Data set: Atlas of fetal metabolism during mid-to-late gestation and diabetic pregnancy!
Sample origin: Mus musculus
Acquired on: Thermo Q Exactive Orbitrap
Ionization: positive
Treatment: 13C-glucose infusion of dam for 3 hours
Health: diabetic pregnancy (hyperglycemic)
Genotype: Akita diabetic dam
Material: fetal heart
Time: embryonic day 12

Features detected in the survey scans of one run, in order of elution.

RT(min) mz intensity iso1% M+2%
15.33 195.9737 5.9e3 - -
15.33 103.1232 5.1e3 - -
15.33 214.1795 4.2e3 - -
15.33 234.0892 4.1e3 - -
15.45 226.9036 5.0e3 - -
15.45 205.1178 4.6e3 - -
15.45 175.9896 4.5e3 - -
15.50 145.1081 1.4e4 - -
15.50 447.3451 5.4e3 - -
15.50 216.1953 4.6e3 - -
15.50 536.1635 4.5e3 - -
15.50 123.0070 4.5e3 - -
15.56 291.0676 2.2e4 - -
15.56 120.1018 1.3e4 - -
15.56 129.0657 5.1e3 - -
15.56 81.0174 5.0e3 - -
15.56 122.9697 5.0e3 - -
15.56 103.0868 4.9e3 - -
15.61 340.0279 8.7e3 - -
15.61 171.1201 4.7e3 - -
15.61 159.1013 4.5e3 - -
15.67 378.8995 6.5e3 - -
15.67 100.0395 5.0e3 - -
15.73 130.0973 6.7e3 - -
15.73 272.0320 5.0e3 - -
15.73 406.2211 4.3e3 - -
15.73 234.0892 3.6e3 - -
15.78 221.0164 1.1e4 - -
15.78 223.9857 4.6e3 - -
15.78 251.0536 4.4e3 - -
15.78 222.1117 4.2e3 - -
15.85 212.1745 4.6e4 - -
15.85 104.0820 1.8e4 - -
15.85 212.0778 1.6e4 - -
15.85 213.1229 4.7e3 - -
15.85 306.1800 3.7e3 - -
15.96 418.8916 8.4e3 - -
15.96 375.9361 7.4e3 - -
15.96 353.2056 5.0e3 - -
15.96 382.1988 5.0e3 - -
15.96 257.9666 4.7e3 - -
15.96 245.1488 4.5e3 - -
16.02 118.0819 5.2e3 - -
16.02 94.0654 4.8e3 - -
16.02 314.1782 4.7e3 - -
16.07 275.0901 2.2e4 - -
16.07 290.0335 2.2e4 - -
16.07 251.9772 1.1e4 - -
16.07 227.1995 4.8e3 - -
16.07 335.1565 4.0e3 - -
16.13 216.1590 5.4e3 - -
16.13 189.1226 5.0e3 - -
16.13 536.1630 4.8e3 - -
16.13 284.2939 3.7e3 - -
16.19 212.0494 1.4e4 - -
16.19 108.0809 5.9e3 - -
16.19 220.9188 5.6e3 - -
16.19 123.0070 5.1e3 - -
16.25 351.9360 1.1e4 - -
16.25 312.9990 5.1e3 - -
16.30 356.0047 1.3e4 - -
16.30 346.9806 8.5e3 - -
16.30 199.9895 5.9e3 - -
16.30 204.1592 5.6e3 - -
16.30 223.9793 5.1e3 - -
16.30 277.9566 5.1e3 - -
16.30 213.1116 4.4e3 - -
16.30 377.9247 4.4e3 - -
16.35 212.0684 1.1e4 - -
16.35 220.9245 8.8e3 - -
16.35 165.0700 6.3e3 - -
16.35 331.0010 5.3e3 - -
16.42 212.1266 7.0e4 - -
16.42 239.9633 9.4e3 - -
16.42 118.1002 7.9e3 - -
16.42 124.0037 5.7e3 - -
16.42 144.0426 5.0e3 - -
16.42 178.9025 5.0e3 - -
16.47 274.9431 1.0e4 - -
16.47 280.9828 5.4e3 - -
16.47 159.1012 4.3e3 - -
16.53 122.0062 3.6e4 - -
16.53 273.9590 3.1e4 - -
16.53 174.0005 1.3e4 - -
16.53 81.0174 5.2e3 - -
16.53 279.0923 4.0e3 - -
16.59 212.0138 4.4e4 - -
16.59 247.9820 1.2e4 - -
16.59 337.9389 5.4e3 - -
16.59 244.9019 4.9e3 - -
16.64 258.1188 5.8e4 10 -
16.64 274.0560 2.4e4 - -
16.64 157.0281 1.2e4 - -
16.64 259.9620 5.2e3 - -
16.64 354.0224 4.4e3 - -
16.70 199.9954 2.0e4 - -
16.70 274.9928 1.5e4 - -
16.70 190.1435 7.1e3 - -
16.70 359.9206 6.7e3 - -
16.70 388.1951 5.0e3 - -
